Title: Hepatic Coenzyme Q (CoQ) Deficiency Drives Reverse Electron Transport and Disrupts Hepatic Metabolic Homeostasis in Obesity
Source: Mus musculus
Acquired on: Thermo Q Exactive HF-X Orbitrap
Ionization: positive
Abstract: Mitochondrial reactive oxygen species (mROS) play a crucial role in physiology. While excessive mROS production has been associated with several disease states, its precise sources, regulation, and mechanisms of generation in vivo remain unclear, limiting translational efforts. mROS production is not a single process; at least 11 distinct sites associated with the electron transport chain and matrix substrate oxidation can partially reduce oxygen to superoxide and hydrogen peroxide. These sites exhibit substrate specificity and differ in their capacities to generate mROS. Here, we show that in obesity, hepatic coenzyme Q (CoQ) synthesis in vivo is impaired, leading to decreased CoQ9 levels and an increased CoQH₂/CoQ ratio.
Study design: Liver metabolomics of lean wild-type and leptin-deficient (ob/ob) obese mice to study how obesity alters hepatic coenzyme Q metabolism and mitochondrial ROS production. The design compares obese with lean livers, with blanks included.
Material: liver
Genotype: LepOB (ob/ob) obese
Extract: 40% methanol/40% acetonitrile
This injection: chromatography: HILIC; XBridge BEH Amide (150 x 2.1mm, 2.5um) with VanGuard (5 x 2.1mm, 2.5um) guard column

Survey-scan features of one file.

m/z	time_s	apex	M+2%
130.933	344	1.5e4	-
144.033	344	1.5e4	-
214.112	344	1.5e4	-
137.984	344	1.4e4	-
177.007	345	2.0e5	-
344.985	345	1.9e5	-
302.974	345	1.5e5	25
204.940	345	1.0e5	-
142.035	345	9.6e4	-
225.208	345	8.1e4	-
255.981	345	6.7e4	-
175.985	345	5.7e4	-
274.975	345	5.5e4	-
362.929	345	5.4e4	-
140.997	345	3.9e4	-
368.946	345	3.7e4	-
195.018	345	3.1e4	-
299.970	345	2.7e4	-
462.959	345	2.7e4	-
278.908	345	2.5e4	-
266.975	345	2.5e4	-
263.977	345	2.3e4	-
416.111	345	2.1e4	-
308.886	345	1.7e4	-
292.960	345	1.5e4	-
316.002	345	1.5e4	-
256.942	345	1.4e4	-
244.932	347	1.3e5	-
268.998	347	1.1e5	-
202.922	347	1.1e5	-
116.986	347	9.6e4	-
286.943	347	8.8e4	-
168.946	347	7.4e4	-
420.971	347	7.4e4	-
162.929	347	5.5e4	-
268.893	347	5.2e4	-
179.995	347	5.2e4	-
241.050	347	4.8e4	-
378.960	347	4.5e4	-
326.935	347	4.0e4	-
298.953	347	3.9e4	-
226.988	347	3.8e4	-
338.945	347	3.1e4	-
213.970	347	3.1e4	-
281.952	347	2.8e4	-
386.890	347	2.7e4	-
444.932	347	2.5e4	-
456.942	347	2.5e4	-
280.926	347	2.4e4	-
402.921	347	2.3e4	-
384.977	347	2.1e4	-
318.900	347	1.9e4	-
502.974	347	1.9e4	-
300.126	347	1.9e4	-
298.936	347	1.8e4	-
374.858	347	1.7e4	-
339.963	347	1.7e4	-
426.883	347	1.7e4	-
178.961	347	1.6e4	-
171.960	347	1.5e4	-
408.938	347	1.5e4	-
322.914	347	1.4e4	-
123.965	348	2.0e5	-
188.007	348	1.0e5	-
131.962	348	7.5e4	-
310.904	348	6.6e4	-
96.958	348	5.0e4	-
237.911	348	4.6e4	-
166.086	348	4.0e4	-
181.974	348	3.9e4	-
176.983	348	3.8e4	-
133.960	348	3.4e4	-
156.979	348	2.9e4	-
145.979	348	2.9e4	-
460.963	348	2.1e4	-
200.005	348	2.1e4	-
321.952	348	2.0e4	-
202.994	348	1.8e4	-
141.983	348	1.6e4	-
136.074	348	1.6e4	-
267.089	349	1.7e5	-
130.087	349	5.5e4	-
250.892	349	3.9e4	-
140.986	349	1.4e4	-
284.972	351	1.4e5	-
164.007	351	1.1e5	-
201.117	351	9.4e4	-
228.080	351	7.7e4	-
176.128	351	2.7e4	-
222.046	352	1.2e5	-
136.969	352	9.5e4	-
284.060	352	7.1e4	-
237.979	352	4.8e4	-
313.900	352	4.0e4	-
550.896	352	1.7e4	-
180.872	354	1.1e5	-
352.892	354	9.5e4	-
456.830	354	5.2e4	-
312.902	354	4.5e4	-
554.807	354	4.5e4	-
98.924	354	3.1e4	-
138.920	354	2.8e4	-
298.922	354	2.7e4	-
412.765	354	2.4e4	-
396.900	354	2.1e4	-
209.105	354	2.0e4	-
411.877	354	1.7e4	-
350.896	355	1.7e5	-
472.805	355	1.7e5	-
486.838	355	1.6e5	-
588.861	355	1.6e5	-
194.905	355	1.3e5	-
274.852	355	1.1e5	-
650.787	355	1.1e5	-
552.810	355	1.1e5	-
453.210	355	9.2e4	-
137.936	355	8.6e4	-
492.881	355	7.4e4	-
590.858	355	7.4e4	-
470.864	355	5.6e4	-
358.853	355	5.4e4	-
278.952	355	5.4e4	-
77.927	355	4.4e4	-
428.796	355	4.1e4	-
112.896	355	3.9e4	-
497.236	355	1.9e4	-
222.940	355	1.8e4	-
398.923	356	1.7e5	-
182.888	356	1.2e5	-
474.910	356	8.5e4	-
409.271	356	5.9e4	-
429.240	356	5.4e4	-
476.908	356	2.2e4	-
252.919	358	1.2e5	-
351.099	358	9.4e4	-
214.963	358	8.6e4	-
298.814	358	8.5e4	-
156.042	358	8.2e4	-
281.090	358	7.3e4	-
314.845	358	7.0e4	-
340.882	358	6.7e4	-
442.962	358	5.2e4	-
314.788	358	4.9e4	-
334.864	358	4.7e4	-
416.868	358	4.6e4	-
378.930	358	4.5e4	-
382.949	358	3.8e4	-
292.854	358	3.5e4	-
452.919	358	3.2e4	-
396.791	358	3.2e4	-
514.845	358	3.1e4	-
201.933	358	3.0e4	-
232.842	358	2.9e4	-
258.879	358	2.9e4	-
219.939	358	2.3e4	-
254.917	358	1.9e4	-
334.922	359	1.1e5	-
258.936	359	9.7e4	-
120.982	359	9.5e4	-
138.993	359	7.6e4	-
354.942	359	7.3e4	-
318.891	359	4.8e4	-
236.888	359	4.6e4	-
216.868	359	4.0e4	-
458.936	359	3.9e4	-
122.965	359	3.8e4	-
324.908	359	2.3e4	-
116.071	359	1.8e4	-
411.181	359	1.7e4	-
78.956	360	1.8e5	-
360.959	360	1.5e5	-
284.972	360	1.3e5	-
236.945	360	1.0e5	-
90.056	360	9.9e4	-
282.840	360	8.1e4	-
318.948	360	8.0e4	-
203.035	360	6.1e4	-
276.880	360	5.3e4	-
200.894	360	4.7e4	-
154.942	360	4.6e4	-
271.964	360	4.5e4	-
146.926	360	4.4e4	-
242.962	360	4.3e4	-
234.870	360	4.1e4	-
436.945	360	4.0e4	-
400.894	360	3.0e4	-
300.841	360	2.9e4	-
312.931	360	2.6e4	-
282.897	360	2.2e4	-
204.968	360	2.2e4	-
194.877	360	2.0e4	-
320.943	360	1.9e4	-
80.954	360	1.5e4	-
98.058	362	1.1e5	-
266.866	362	7.1e4	-
220.914	362	6.7e4	-
302.917	362	5.3e4	-
184.920	362	4.4e4	-
342.852	362	3.0e4	-
306.858	362	1.8e4	-
